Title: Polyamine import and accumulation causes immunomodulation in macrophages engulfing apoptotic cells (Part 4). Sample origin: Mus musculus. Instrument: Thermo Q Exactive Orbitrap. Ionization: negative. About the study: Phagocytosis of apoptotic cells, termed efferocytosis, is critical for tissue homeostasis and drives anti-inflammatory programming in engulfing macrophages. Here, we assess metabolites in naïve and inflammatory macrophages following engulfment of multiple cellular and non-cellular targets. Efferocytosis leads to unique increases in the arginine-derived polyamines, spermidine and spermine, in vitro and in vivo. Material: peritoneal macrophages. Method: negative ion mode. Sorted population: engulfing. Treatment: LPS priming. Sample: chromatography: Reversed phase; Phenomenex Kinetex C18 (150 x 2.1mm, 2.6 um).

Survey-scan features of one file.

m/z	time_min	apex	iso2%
199.097	0.06	5.2e3	-
143.006	0.06	4.5e3	-
142.948	0.06	4.5e3	-
94.976	0.07	5.0e3	-
138.018	0.09	1.6e4	-
149.023	0.09	6.1e3	-
126.066	0.09	4.7e3	-
126.935	0.10	5.2e3	-
115.029	0.10	3.8e3	-
186.076	0.11	5.8e3	-
146.071	0.11	5.1e3	-
138.055	0.11	4.6e3	-
130.094	0.11	6.8e3	-
227.201	0.11	6.1e3	-
173.056	0.11	5.6e3	-
256.846	0.11	5.0e3	-
164.034	0.11	4.9e3	-
177.077	0.11	4.7e3	-
174.933	0.11	4.6e3	-
116.924	0.12	2.8e4	-
152.082	0.12	5.0e3	-
111.027	0.12	4.1e3	-
138.018	0.14	1.6e4	-
137.046	0.14	8.3e3	-
147.019	0.14	3.8e3	-
124.003	0.15	1.4e4	-
199.097	0.15	4.7e3	-
170.045	0.16	4.6e3	-
123.030	0.16	5.1e3	-
187.009	0.16	4.9e3	-
155.034	0.16	3.9e3	-
68.997	0.16	3.9e3	-
235.170	0.18	5.3e3	-
197.042	0.18	5.1e3	-
142.061	0.18	4.4e3	-
177.077	0.18	4.4e3	-
143.006	0.19	4.5e3	-
177.040	0.19	4.4e3	-
116.933	0.21	1.2e4	-
131.000	0.21	4.9e3	-
91.029	0.22	1.6e5	-
239.077	0.22	5.3e3	-
174.933	0.22	4.7e3	-
144.991	0.22	4.7e3	-
262.976	0.22	4.7e3	-
157.011	0.22	4.6e3	-
220.913	0.22	4.0e3	-
146.045	0.22	3.9e3	-
228.963	0.23	4.3e3	-
158.089	0.23	3.9e3	-
94.924	0.23	3.6e3	-
213.185	0.25	5.3e3	-
140.001	0.25	4.4e3	-
126.934	0.26	4.6e3	-
152.082	0.26	4.6e3	-
102.055	0.26	4.4e3	-
258.942	0.26	4.3e3	-
101.006	0.26	4.3e3	-
83.049	0.26	4.2e3	-
106.048	0.26	4.9e3	-
170.045	0.26	4.8e3	-
135.066	0.26	3.8e3	-
184.097	0.27	6.0e3	-
184.061	0.27	4.2e3	-
138.018	0.28	1.6e4	-
96.976	0.28	1.5e4	-
243.023	0.28	5.1e3	-
70.011	0.28	4.4e3	-
198.965	0.28	4.3e3	-
137.045	0.29	9.2e3	-
116.934	0.29	5.2e3	-
96.031	0.29	4.9e3	-
145.069	0.29	4.7e3	-
154.995	0.30	5.3e3	-
176.045	0.30	4.9e3	-
111.038	0.31	4.8e3	-
177.077	0.31	4.5e3	-
135.038	0.32	5.2e3	-
116.985	0.33	5.4e3	-
197.042	0.33	5.2e3	-
155.943	0.33	4.8e3	-
126.995	0.33	4.8e3	-
173.046	0.33	4.6e3	-
129.074	0.33	4.4e3	-
213.149	0.33	4.4e3	-
103.019	0.33	4.2e3	-
124.003	0.34	1.6e4	-
256.959	0.34	5.5e3	-
154.935	0.34	5.4e3	-
194.056	0.34	5.1e3	-
238.869	0.34	4.9e3	-
152.885	0.34	4.5e3	-
186.076	0.34	4.3e3	-
96.976	0.35	1.9e4	-
224.938	0.35	6.6e3	-
131.000	0.35	5.2e3	-
124.998	0.35	5.1e3	-
171.047	0.35	5.0e3	-
244.874	0.35	4.6e3	-
220.959	0.35	4.2e3	-
